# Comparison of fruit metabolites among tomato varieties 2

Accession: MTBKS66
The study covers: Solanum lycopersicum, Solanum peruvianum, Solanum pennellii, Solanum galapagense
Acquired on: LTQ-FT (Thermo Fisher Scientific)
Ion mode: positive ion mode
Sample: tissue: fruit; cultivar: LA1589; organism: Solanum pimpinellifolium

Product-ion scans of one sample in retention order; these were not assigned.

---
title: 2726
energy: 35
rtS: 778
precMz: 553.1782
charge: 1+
msms:
  391.0679: 46
  425.9474: 52
  451.3815: 100
  460.7235: 28
  466.5188: 76
  468.4106: 37
  473.6549: 58
  481.3141: 31
  488.5201: 33
  489.5962: 32
  510.7693: 38
  519.8654: 58
  528.0047: 34
  529.3478: 44
  533.3069: 64
  536.4172: 36
  541.5502: 69
  542.1641: 54

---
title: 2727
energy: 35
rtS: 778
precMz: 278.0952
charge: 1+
msms:
  87.1209: 6
  115.0580: 80
  116.0405: 66
  122.1524: 8
  140.1624: 4
  174.0487: 7
  188.9664: 4
  202.1717: 3
  232.1101: 16
  260.0405: 100
  260.8959: 3

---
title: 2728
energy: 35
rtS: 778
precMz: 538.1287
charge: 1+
msms:
  231.1625: 8
  306.0826: 15
  317.1150: 6
  334.0427: 100
  409.0294: 63
  520.1447: 12

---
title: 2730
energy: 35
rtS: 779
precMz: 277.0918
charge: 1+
msms:
  87.0601: 4
  115.0666: 100

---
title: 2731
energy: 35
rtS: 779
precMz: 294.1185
msms:
  129.1612: 11
  231.1722: 5
  249.0020: 100
  276.1546: 7
  284.7632: 3

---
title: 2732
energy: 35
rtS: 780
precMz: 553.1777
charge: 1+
msms:
  420.8580: 19
  425.7969: 33
  451.3187: 34
  456.8561: 18
  457.4828: 21
  468.4306: 21
  473.8443: 23
  481.5439: 37
  489.9442: 18
  504.8088: 22
  524.5895: 18
  526.4216: 25
  527.9236: 24
  529.7620: 40
  533.5296: 65
  536.4729: 19
  538.3290: 47
  542.0164: 100

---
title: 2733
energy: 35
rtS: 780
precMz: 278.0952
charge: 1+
msms:
  86.9992: 4
  115.0731: 100
  116.1054: 64
  122.1197: 5
  189.0072: 3
  202.1612: 3
  226.7389: 5
  232.1479: 9
  235.0610: 4
  260.0825: 92

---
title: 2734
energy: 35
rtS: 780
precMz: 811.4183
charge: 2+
msms:
  666.2738: 11
  667.0130: 5
  680.2338: 45
  681.0181: 13
  722.7947: 8
  728.0603: 6
  736.3530: 18
  736.9869: 100
  737.8904: 7
  788.3004: 17
  788.9563: 8
  793.6545: 9
  1066.4843: 5
  1164.5588: 7
  1165.5347: 19
  1166.5999: 5
  1221.5946: 3
  1222.5717: 9

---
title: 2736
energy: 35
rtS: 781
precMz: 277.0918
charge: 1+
msms:
  87.0773: 5
  115.0620: 100

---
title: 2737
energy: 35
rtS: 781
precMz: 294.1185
msms:
  173.1029: 3
  249.2227: 100
  276.2093: 9
  277.1683: 4

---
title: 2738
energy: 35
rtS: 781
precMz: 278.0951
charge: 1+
msms:
  115.1268: 5
  122.1116: 5
  215.1846: 3
  232.0958: 8
  250.1567: 4
  260.1350: 100

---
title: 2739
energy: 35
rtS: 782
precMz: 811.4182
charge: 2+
msms:
  666.2720: 12
  667.1002: 5
  680.4014: 52
  722.7375: 8
  723.4578: 3
  728.0304: 4
  736.9500: 100
  738.0442: 4
  788.4713: 16
  793.5853: 8
  802.0728: 5
  1065.6216: 5
  1066.4724: 4
  1164.5308: 7
  1165.5684: 17
  1166.6122: 6
  1221.7000: 4
  1222.5266: 7

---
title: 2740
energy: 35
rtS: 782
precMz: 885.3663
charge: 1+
msms:
  561.1311: 14
  611.2884: 16
  723.3481: 14
  734.2198: 8
  848.0438: 100

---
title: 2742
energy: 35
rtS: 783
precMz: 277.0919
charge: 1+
msms:
  87.1042: 3
  115.0653: 100
  230.9719: 7
  235.0744: 14
  249.0627: 5
  259.0865: 12

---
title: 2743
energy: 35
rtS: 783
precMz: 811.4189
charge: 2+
msms:
  666.2076: 12
  667.0566: 6
  680.3839: 47
  723.0030: 12
  728.3082: 4
  736.9417: 100
  737.9357: 4
  788.5406: 18
  793.3018: 4
  793.9539: 5
  995.4997: 4
  1066.5076: 6
  1164.5442: 7
  1165.5297: 16
  1166.5403: 5
  1222.5209: 7

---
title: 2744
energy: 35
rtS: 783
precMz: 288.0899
msms:
  122.1008: 6
  167.0997: 100
  269.9728: 3

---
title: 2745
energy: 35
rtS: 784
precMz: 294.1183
msms:
  131.9425: 3
  172.9930: 4
  203.8333: 6
  249.0369: 100
  276.3029: 13
  277.3198: 5

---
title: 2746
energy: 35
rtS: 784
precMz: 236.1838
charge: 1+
msms:
  86.0882: 100
  166.1652: 10

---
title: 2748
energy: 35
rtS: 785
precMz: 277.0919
msms:
  115.0749: 100
  137.1539: 7
  175.0658: 4
  177.1762: 7
  187.0954: 6
  193.1097: 4
  204.9388: 4
  206.0098: 4
  215.1156: 5
  217.1133: 5
  221.0103: 6
  227.7414: 8
  231.0435: 12
  232.1955: 11
  235.2437: 41
  249.1313: 7
  259.0633: 39
  260.1408: 8

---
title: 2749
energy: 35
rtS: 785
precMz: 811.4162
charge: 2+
msms:
  666.2192: 17
  679.8374: 12
  680.4733: 58
  681.5054: 7
  723.0599: 22
  728.0793: 7
  736.5633: 43
  737.2083: 100
  788.5132: 23
  793.6436: 15
  995.5217: 4
  1065.5562: 4
  1066.5094: 10
  1164.4905: 10
  1165.4684: 18
  1166.6953: 6
  1221.5552: 5
  1222.5774: 8

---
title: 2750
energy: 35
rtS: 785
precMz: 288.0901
msms:
  122.1279: 4
  167.1398: 100
  271.2807: 4

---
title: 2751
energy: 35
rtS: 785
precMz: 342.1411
msms:
  180.1246: 100

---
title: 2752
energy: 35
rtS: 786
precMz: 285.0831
msms:
  153.0298: 100

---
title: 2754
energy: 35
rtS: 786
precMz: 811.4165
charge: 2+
msms:
  666.2376: 11
  680.2476: 48
  680.9506: 15
  722.7630: 11
  723.4103: 4
  736.8001: 100
  737.5422: 24
  788.3315: 17
  789.0485: 9
  793.3107: 4
  793.9831: 7
  995.5593: 4
  1065.5007: 5
  1066.4629: 7
  1164.5590: 8
  1165.5096: 15
  1166.5706: 6
  1222.5371: 8

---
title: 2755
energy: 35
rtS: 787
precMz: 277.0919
msms:
  115.0827: 99
  148.0399: 4
  175.1563: 7
  177.1688: 12
  206.0946: 4
  208.9895: 5
  215.1531: 8
  219.1042: 11
  223.1494: 6
  227.7473: 5
  231.1791: 21
  232.2668: 10
  233.2040: 4
  235.2202: 100
  241.1689: 6
  259.2255: 40
  260.2849: 10
  268.1680: 14

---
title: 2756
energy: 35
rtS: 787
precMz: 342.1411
msms:
  180.1025: 100

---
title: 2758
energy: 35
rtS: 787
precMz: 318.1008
msms:
  197.0692: 100
  299.9789: 3

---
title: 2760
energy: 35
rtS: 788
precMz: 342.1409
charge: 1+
msms:
  180.1022: 100

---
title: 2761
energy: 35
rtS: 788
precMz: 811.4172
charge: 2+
msms:
  666.5363: 15
  680.4277: 50
  681.3391: 4
  722.9968: 12
  728.1486: 6
  736.9203: 100
  738.0301: 7
  788.3080: 14
  789.0651: 8
  793.6767: 6
  802.1298: 4
  995.6079: 4
  1066.4716: 7
  1164.5061: 9
  1165.5972: 14
  1166.6561: 4
  1221.6698: 4
  1222.5315: 6

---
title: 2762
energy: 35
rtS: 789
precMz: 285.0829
msms:
  153.1635: 100
